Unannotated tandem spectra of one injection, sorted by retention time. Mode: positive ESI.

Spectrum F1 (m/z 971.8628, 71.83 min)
954.0500:999
953.2853:947
912.0117:496
689.7852:327
688.7309:256
715.1831:196
819.7902:176
648.8564:176
955.6520:165
686.7614:152
641.8588:149
912.8793:148
940.1376:147
640.0725:147
729.8745:137
803.9088:125
622.6028:123
691.7887:121
663.7963:118
701.9546:105
635.7064:101
719.7460:101
781.4003:94
922.0499:91
433.4107:91
769.6836:87
630.6224:85
914.9418:83
420.4996:81
669.7723:78
895.2893:77
932.7308:76
715.9348:75
908.9684:74
704.6294:72
731.6998:71

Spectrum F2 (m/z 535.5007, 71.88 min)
535.5020:999
97.1001:304
111.1155:203
237.2187:157
109.0995:101
121.0995:101
95.0846:99
219.2079:70
135.1153:60
123.1154:54
295.2590:47
113.1311:40
259.3272:38
137.1309:36
125.1304:33
239.0939:31
141.1527:31
468.2810:29
192.7825:28
297.8365:27
374.2623:26
513.6655:26
120.9825:26
337.3734:23

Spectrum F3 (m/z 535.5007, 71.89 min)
307.2984:999
237.2520:968
169.2148:847
225.2769:697
163.1773:533
293.3018:517
479.3621:517
498.4488:420
155.1629:363
373.2621:341
137.0850:314
261.1809:252
135.1322:251
253.2038:238
457.1783:187
233.2531:186
203.2020:170
493.0261:152
313.2552:131
257.2308:127
134.0363:122

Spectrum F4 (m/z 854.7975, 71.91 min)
581.5367:999
552.6043:657
553.5598:634
580.7879:405
609.4665:339
795.7568:308
580.0049:231
572.4879:201
813.7391:169
766.4709:153
551.5494:137
546.8739:123
590.9279:121
847.6649:110
837.2384:108
585.8588:104
573.6887:98
811.5706:91
784.6022:86
184.1442:85
808.9358:83
299.1812:82
660.3385:81
595.5881:67
629.6141:62
584.6243:59
649.7877:59
514.2991:57
785.4780:56
487.4295:55
489.5262:53
794.8434:48
661.5455:47
560.6260:44
287.6942:44
696.8589:41

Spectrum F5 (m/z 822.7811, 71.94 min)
549.6497:999
804.9480:439
580.6158:412
509.5234:325
184.0988:305
743.0382:287
313.3069:215
539.4873:193
677.8936:192
523.4451:186
637.5233:171
485.4329:165
565.7244:161
403.1386:154
551.4829:145
452.5321:125
805.7439:115
566.4295:111
521.5531:100
639.5408:94
763.4957:75

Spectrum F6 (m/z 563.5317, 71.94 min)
97.1000:999
111.1154:561
95.0844:560
109.0999:294
123.1153:205
121.0996:182
135.1147:177
137.1304:122
265.2497:107
125.1308:89
239.2327:79
149.1301:78
107.0839:75
93.0686:65
163.1461:55
297.2738:54
323.2922:51
99.1158:50
151.1437:36
381.2125:34
235.0794:33
124.9420:33
159.0981:33
376.7456:32
247.2400:31
414.0146:31
279.2843:31
128.0986:30
142.9828:29

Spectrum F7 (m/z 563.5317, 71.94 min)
307.2937:999
289.2904:558
281.3227:416
263.2052:214
251.1932:189
225.1886:175
239.2905:168
295.7924:166
149.1707:147
151.1264:139
247.2778:133
233.1528:131
183.1058:129
321.2396:126
246.2044:117
141.0821:117
545.4955:117
237.2207:105
323.3627:104
253.3058:99
279.2253:85
213.1095:80
177.2141:73
137.1271:66
169.1656:59
280.2835:58
492.7661:56
211.1934:54
496.3645:54
311.1357:49
165.1801:47
221.1749:44
209.2490:43
171.1701:39
139.0436:38
261.1753:37

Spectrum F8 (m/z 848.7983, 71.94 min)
184.0707:999
575.4958:240
549.4820:185
398.9878:157
185.0747:153
95.0843:115
577.5085:83
265.2493:78
109.0997:67
647.2720:63
544.5890:63
291.1195:62
135.1153:61
186.0733:60
452.1610:57
274.0634:50
200.2233:50
667.2817:48
188.2440:48
622.2914:46
126.8488:46

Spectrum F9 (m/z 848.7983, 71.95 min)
593.7136:999
398.0507:885
831.8052:865
722.8691:730
414.3019:707
533.5568:662
728.7855:551
510.6158:488
830.9631:459
214.9994:435
537.2616:388
805.4198:342
385.3751:323
789.7893:296
595.6874:296
720.5239:245
784.5499:184
180.0240:121

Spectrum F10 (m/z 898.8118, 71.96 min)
642.6583:999
614.7274:869
641.7535:535
880.8512:418
564.6584:404
565.6394:402
615.6089:300
655.6409:238
657.7740:210
502.5399:201
656.6315:188
670.7485:178
660.9197:158
658.4661:156
640.6741:154
643.8214:153
616.7139:151
620.7568:149
581.7965:143
862.9133:140
746.8893:138
599.5979:136
297.3437:133
563.6380:131
687.9801:129
659.1794:125
639.8517:123
606.7799:122
601.6346:120
586.8347:118
744.7863:113
315.2149:108
264.3168:107
467.4910:105
533.6276:103
635.6750:103

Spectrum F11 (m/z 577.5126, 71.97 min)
577.5104:999
95.0844:909
109.0999:656
97.1000:468
135.1151:369
121.0996:348
123.1153:300
265.2491:241
111.1155:214
149.1305:183
137.1307:160
239.2335:151
247.2387:129
107.0843:114
93.0688:102
151.1460:88
165.1617:79
163.1461:67
125.1307:52
139.1100:37
111.0791:36
221.2235:35
153.1253:34
177.1616:30
313.2703:28
99.0793:27
179.1769:26
191.1769:23
113.0946:21
97.0638:20
167.1412:19
125.0947:18
139.1461:13
205.1908:12
91.0535:12
99.1155:11

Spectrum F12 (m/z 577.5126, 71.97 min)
265.2083:999
239.1772:462
247.1911:240
321.2595:233
313.2459:213
503.4802:159
135.0971:110
266.2725:66
149.0564:61
221.2346:52
137.1120:52
163.1525:49
165.1294:41
237.1364:38
177.1595:35
151.1727:34
153.0376:28
297.3521:28
314.2966:26
307.2965:25
240.2523:24
323.3826:24
337.2554:24
121.1161:23
123.0540:22
322.3998:22
125.1250:22
521.5339:20
341.3360:18
191.0847:18
504.7167:17
195.1355:17
289.3343:16
187.1882:16
139.1093:16
248.2341:16

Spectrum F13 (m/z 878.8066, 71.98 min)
605.5419:999
577.5105:963
579.5264:907
95.0844:255
109.0998:199
184.0706:147
265.2495:146
239.2335:134
551.4941:131
97.1001:119
123.1153:104
135.1146:58
111.1156:55
137.1305:55
121.0994:55
151.1461:52
267.2653:42
149.1304:36
607.5584:35
247.2390:34
313.2702:26
341.2980:26
549.4879:25
165.1608:24
633.5754:21
163.1446:19
107.0844:18
125.1316:15
256.2678:14
431.9938:13
264.1526:12
273.9536:12
357.7095:12
345.8841:12
106.8884:11
604.3263:11

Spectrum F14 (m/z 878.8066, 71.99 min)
577.5407:999
605.5946:918
579.6226:917
551.6311:148
861.7590:123
578.9286:50
607.6579:45
819.8928:41
549.6079:31
606.4990:22
633.5553:20
580.6708:19
523.5175:11
843.9525:10

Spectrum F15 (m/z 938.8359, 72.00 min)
921.8877:999
592.6771:197
593.6384:183
589.6663:146
653.6191:136
639.7080:125
591.6986:98
655.6160:82
652.6742:68
920.7770:67
654.6008:52
627.6182:45
626.5947:35
903.8280:34
651.5232:29
638.6700:28
657.6379:21
681.6517:19
630.6510:17
637.6473:17
600.7754:15
601.6758:14
679.6594:13
563.5688:13
617.6393:13
656.7018:13
633.5659:12
640.8600:11
643.6305:11

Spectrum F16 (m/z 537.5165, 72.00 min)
95.0844:999
282.2749:798
109.0997:664
97.0999:421
123.1149:308
239.2330:293
299.3029:279
300.0557:205
281.2909:185
299.0588:180
111.1155:171
281.0464:166
149.0432:164
297.2750:162
282.0504:161
167.0529:131
137.1312:130
99.1158:111
113.1310:105
141.8325:94
416.3852:82
163.1958:80
426.8828:80
263.9713:75
170.8507:74
94.8671:73
256.9573:72
164.9145:72
525.8628:71
103.0277:69

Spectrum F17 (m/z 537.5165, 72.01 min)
281.3420:999
225.2570:445
141.0869:232
155.1110:214
263.1519:205
169.1567:180
183.0989:89
127.1216:89
309.3072:73
151.1274:68
123.1641:56
137.1306:52
193.2119:47
269.2874:46
432.3770:42
298.2356:41
282.6900:34
399.3602:34
165.1830:33
441.6554:33
235.2929:30
295.2942:27
509.6033:26
211.9197:26
349.1782:22

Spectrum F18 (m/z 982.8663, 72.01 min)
95.0844:999
109.0998:626
121.0996:506
135.1150:441
123.1153:327
97.1000:296
93.0687:281
107.0842:270
149.1304:212
685.6021:155
91.0531:147
133.0996:143
683.5879:139
265.2492:125
111.1155:121
119.0840:119
137.1307:116
105.0687:115
163.1456:115
147.1148:100
601.5103:99
263.2338:97
161.1302:94
151.1461:77
131.0842:57
175.1454:57
247.2376:53
145.0993:51
339.2844:51
599.4933:48
177.1613:47
655.5547:46
111.0790:45
153.1252:41
347.3259:41
165.1616:40

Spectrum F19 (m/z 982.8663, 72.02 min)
965.9091:999
683.7001:354
685.6293:314
601.5881:132
599.5162:98
947.9081:97
657.5142:95
655.7175:89
659.6307:65
629.6155:63
965.2891:63
627.6438:58
603.5771:58
631.5872:45
687.6044:36
709.7141:34
964.0051:31
711.7618:28
573.5350:26
605.6771:18
574.4092:18
577.5893:15
926.8940:15
681.7698:14
966.8878:14
575.5983:13
634.7168:11
635.6351:10

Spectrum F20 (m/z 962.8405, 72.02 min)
311.2901:999
680.5556:100
184.0708:62
101.0755:51
682.5703:50
601.4994:50
684.6021:45
418.0021:41
218.8449:40
931.9568:39
659.5162:36
325.0320:35
757.4749:34
247.2852:34
647.0777:33
431.8875:33
149.1049:32
146.9898:32
118.8472:31
171.8996:29

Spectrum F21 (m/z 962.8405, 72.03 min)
679.6907:999
680.6529:644
681.6327:572
651.6970:545
677.5709:458
653.5612:376
705.6860:308
623.6791:297
652.7198:285
706.6082:252
311.2676:234
682.7118:224
597.6044:206
678.5779:194
625.4892:194
626.6136:187
624.5811:174
654.5921:133
655.6317:132
945.0811:121
903.8241:117
707.6832:113
656.6063:92
944.2864:87
628.6589:83
627.7358:79
599.6196:74
600.6683:69
919.0458:67
708.6587:63
595.4790:59
657.6415:57
629.6217:56
631.6307:54
917.9622:52
709.7854:51

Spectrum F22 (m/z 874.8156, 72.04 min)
184.0706:999
185.0741:185
575.4946:149
577.5102:107
601.5105:87
186.0746:74
95.0844:43
603.5290:39
109.0997:30
124.9983:29
265.2492:22
123.1145:19
239.2313:18
135.1149:17
149.1296:12
97.1002:11
813.6388:10
872.3198:10

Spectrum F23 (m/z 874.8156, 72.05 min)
856.8013:999
693.4188:791
848.8378:590
518.6875:511
840.8949:485
538.3859:357
676.4578:352
733.9808:322
847.6411:292
617.8077:291
680.9463:272
827.9736:264
831.5896:225
464.4789:217
487.3411:216
750.7244:211
433.3106:209
564.5010:205
744.8184:202
601.4084:202
225.1135:197
637.2977:189
838.9901:177
491.5391:152
186.2339:134
618.5061:128
798.9651:121

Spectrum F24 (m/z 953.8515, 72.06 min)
936.0255:999
935.2784:509
921.3536:344
934.4000:328
574.5183:325
576.1880:321
422.2531:215
671.7873:203
591.6890:181
490.4337:171
812.5399:170
703.9052:170
893.7974:162
625.6974:159
427.3860:150
890.7119:145
882.8876:139
713.4432:139
785.0693:137
365.2660:136
533.1138:128
896.9666:126
619.7760:125
780.8796:124
631.5950:120
648.7771:118
548.4362:116
683.6819:111
603.5867:110
765.8754:109
720.5381:106
588.5233:105
747.8718:99
632.5769:97
691.1431:96
493.3413:95

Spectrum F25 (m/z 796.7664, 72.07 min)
737.5669:999
616.8630:766
778.6775:632
480.3994:473
754.6107:466
738.6405:389
220.2472:345
671.7764:322
455.4892:322
765.9219:322
530.2924:313
578.6422:312
693.5964:307
269.1083:265
764.3066:211
556.2719:191
535.8699:167
777.8607:135
183.9697:123
608.6497:51

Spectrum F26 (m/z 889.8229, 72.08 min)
184.0708:999
185.0737:112
95.0841:82
633.5075:70
327.2262:53
590.5146:49
121.1000:48
296.7067:47
689.7965:46
400.2448:44
307.2950:41
124.8938:41
226.1510:40
96.0829:39
474.4716:38
466.8518:38
151.9324:37
575.4822:36
275.9544:35

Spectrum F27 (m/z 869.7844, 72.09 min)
315.2639:999
184.0707:501
203.1764:412
217.1919:263
133.0993:232
297.2538:228
95.0844:183
119.0840:162
121.0995:151
109.0998:149
189.1610:118
147.1149:112
131.0839:103
313.2706:93
105.0685:87
145.0992:87
135.1150:79
231.2077:75
175.1457:70
123.1152:67
97.1000:66
161.1305:63
91.0531:62
215.1766:61
371.2901:60
171.1143:58
287.2695:56
93.0688:56
185.1299:54
107.0843:52
173.1304:52
201.1607:48
187.1458:47
191.1763:47
149.1301:47
213.1599:45

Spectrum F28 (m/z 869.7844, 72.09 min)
537.5447:999
613.5962:637
629.6855:269
627.7958:269
315.3060:265
851.8490:223
599.5997:56
565.6834:50
601.6591:50
641.8202:49
371.2726:48
297.3464:42
563.7115:39
585.6300:36
587.6473:32
745.8057:29
566.4810:26
345.3564:23
539.4680:21
596.8989:21
225.1277:19
840.9899:19
611.6852:18
203.1716:18
596.2050:17
535.9638:17
509.6015:17
628.7017:16
848.3199:16
559.6296:16
553.7075:16
827.8356:16
627.1218:15
631.6568:15
839.9725:14
795.8910:14

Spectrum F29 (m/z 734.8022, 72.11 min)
717.8234:999
183.9954:246
716.9364:159
716.0364:41
184.9652:21
183.1571:19
674.4362:19
676.8285:19
253.2159:16
169.1900:15
309.2894:15
167.2040:14
225.0354:13
197.2254:13
725.8857:12
155.1168:12
153.1041:11
211.2396:11
551.7244:11
699.6433:11
267.2404:11

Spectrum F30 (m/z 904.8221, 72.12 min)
605.5417:999
603.5266:755
184.0707:580
631.5567:416
95.0844:290
577.5110:266
607.5574:251
579.5271:219
109.0998:212
265.2492:158
123.1154:145
97.1001:144
121.0996:131
135.1153:117
575.4962:112
341.3004:102
313.2694:87
111.1156:83
633.5752:82
137.1306:69
339.2854:63
239.2333:58
267.2649:58
149.1305:52
247.2374:39
93.0688:39
151.1461:39
107.0839:37
293.2794:34
659.5853:33
163.1461:30
604.5316:25
165.1615:23
263.2325:23
175.1458:19
125.1313:18

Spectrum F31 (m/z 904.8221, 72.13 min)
845.8717:999
605.6638:869
603.6546:439
585.8509:311
591.5406:309
869.5342:291
846.7697:258
886.7445:242
184.1760:204
396.4027:195
844.2153:193
721.9271:180
631.8688:168
538.5809:161
647.6497:158
898.8080:156
266.1854:150
601.7759:148
758.7788:144
646.7775:141
870.3136:140
552.5963:134
537.6027:133
577.4559:132
832.9595:125
639.6876:119
579.8021:108
661.6906:100
594.7710:95
536.6514:90
889.9547:89
566.7621:82
844.8904:79
621.5814:74
891.2649:72
625.5093:70

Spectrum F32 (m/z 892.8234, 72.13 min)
591.5259:999
619.5571:955
593.5417:728
605.5418:671
579.5268:458
95.0844:353
577.5110:346
109.0999:285
565.5105:240
97.1000:221
123.1152:198
111.1156:128
239.2330:128
184.0707:120
265.2491:114
137.1307:98
135.1149:94
551.4976:90
633.5746:85
121.0995:82
563.4962:74
607.5582:69
279.2650:62
267.2644:62
253.2495:61
149.1307:53
247.2392:47
165.1618:46
151.1460:44
293.2787:37
313.2707:35
647.5820:34
125.1312:27
261.2533:24
93.0690:23
537.4787:23

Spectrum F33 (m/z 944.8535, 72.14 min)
645.5732:999
617.5421:517
631.5571:442
95.0844:310
603.5264:300
109.0999:234
265.2491:222
121.0997:178
97.1000:172
135.1151:172
659.5877:147
589.5111:140
123.1154:132
671.5890:116
111.1155:101
149.1304:92
293.2798:80
577.5102:69
279.2643:67
137.1307:60
563.4929:57
591.5229:55
643.5558:53
247.2391:53
163.1459:52
93.0687:50
307.2955:50
673.6051:47
339.2856:45
107.0843:45
647.5883:44
657.5711:44
619.5569:41
151.1462:39
605.5428:37
575.4978:37

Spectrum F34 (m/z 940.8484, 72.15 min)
923.9064:999
592.6552:127
923.1787:98
593.6395:77
591.6306:72
641.6973:50
613.5830:35
640.7048:32
921.9684:27
659.6823:27
656.6208:21
655.6273:20
590.6486:18
905.8563:17
619.7777:16
880.8655:16
563.6506:15
565.6348:15
654.6236:13
639.6180:13
653.6600:12
652.6816:11
612.5769:10
589.7186:10

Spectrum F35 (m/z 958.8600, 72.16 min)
95.0844:999
659.5826:775
657.5657:728
109.0999:727
121.0997:528
656.5611:516
135.1150:425
631.5504:390
97.1001:381
123.1155:345
658.5747:333
93.0689:304
607.5522:286
661.5995:270
635.5811:254
96.0878:250
685.5986:243
265.2489:243
603.5257:241
606.5418:223
633.5681:215
107.0842:213
149.1300:209
184.0705:202
660.5932:196
111.1158:195
634.5752:194
608.5597:191
119.0842:168
609.5650:166
137.1304:166
655.5550:166
575.4905:159
91.0532:151
630.5438:149
105.0691:146

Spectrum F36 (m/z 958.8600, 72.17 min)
958.8699:999
659.8269:202
940.1449:196
941.0740:150
941.9149:118
626.0714:82
633.2664:79
658.5432:78
922.1096:78
923.5300:73
576.5964:73
579.5551:72
657.7084:71
606.6947:70
608.8799:69
645.8328:63
574.5719:58
580.6497:53
684.7721:47
549.5953:44
685.6981:44
575.7140:43
670.8295:42
631.6781:41
534.5913:38
604.6078:38
607.8145:37
565.3989:36
720.7296:36
675.4430:34
634.6019:33
537.7708:33
705.8562:30
723.3218:29
642.6136:29
647.9594:28

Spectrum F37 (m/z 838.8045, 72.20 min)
565.6622:999
820.8802:776
779.6232:616
821.9199:527
583.5837:435
551.5586:409
791.6356:357
537.6398:280
780.7306:274
557.6998:262
797.1125:256
579.7419:234
539.7208:203
782.8245:202
653.4973:180
585.9725:146
726.5413:134
747.6359:129
559.4905:120
584.3713:106
564.6950:104
740.9738:99
561.5187:95
783.9264:95
680.1990:94
810.1483:92
599.6654:88
390.3528:77
184.0368:77
563.8230:73
778.8043:68
810.7577:65
587.9113:64
566.4626:63
486.5680:60
822.7268:54

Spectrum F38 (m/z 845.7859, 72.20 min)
184.0708:999
97.1001:262
111.1155:161
257.2439:146
185.0743:126
95.0844:102
109.0999:80
135.1151:56
121.0997:48
123.1154:46
125.1310:45
247.2393:44
265.2500:41
845.7798:39
149.1304:37
139.1100:35
163.1461:32
577.5120:31
137.1303:30
124.9982:29
563.5251:28
589.5483:28
107.0846:25
153.1248:25
97.0638:18
181.1567:17
151.1457:17
177.1603:16
167.1396:16
239.2332:15
125.0943:15
205.1925:14
191.1772:13
165.1613:12
111.0791:12
175.1454:12

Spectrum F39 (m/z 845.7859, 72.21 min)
589.5802:999
563.5546:698
577.5291:181
321.3209:70
603.5926:40
571.6483:31
827.8718:29
617.6189:25
313.2675:14
307.2644:13
591.5673:13
771.9331:11

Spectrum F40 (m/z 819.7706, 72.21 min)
257.2441:999
184.0709:872
97.1001:376
111.1155:216
563.5319:116
185.0752:112
109.1000:83
95.0846:77
125.1309:75
551.4972:54
313.2686:40
239.2342:39
103.0743:34
123.1159:32
537.5079:30
135.1147:24
117.0910:24
265.2515:20
723.8014:20
139.1098:20
344.2111:19
458.0121:18
341.2728:18
402.6581:18
596.6377:18
293.9315:17
279.7841:17
744.4496:17
247.2170:17
188.0502:17
97.8884:16
685.2969:16

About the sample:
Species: Homo sapiens
MS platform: LTQ Orbitrap Velos
Study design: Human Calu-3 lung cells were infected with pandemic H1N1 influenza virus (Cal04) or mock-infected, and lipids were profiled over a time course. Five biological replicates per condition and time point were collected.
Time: 7 h
Treatment: pandemic H1N1 influenza virus (Cal04)
Material: cultured lung cells, lipid extract
Method: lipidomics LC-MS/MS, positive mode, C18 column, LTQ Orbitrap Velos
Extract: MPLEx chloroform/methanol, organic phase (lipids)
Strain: Calu-3
Study: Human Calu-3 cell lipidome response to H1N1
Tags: omics, lipidomics, H7N9
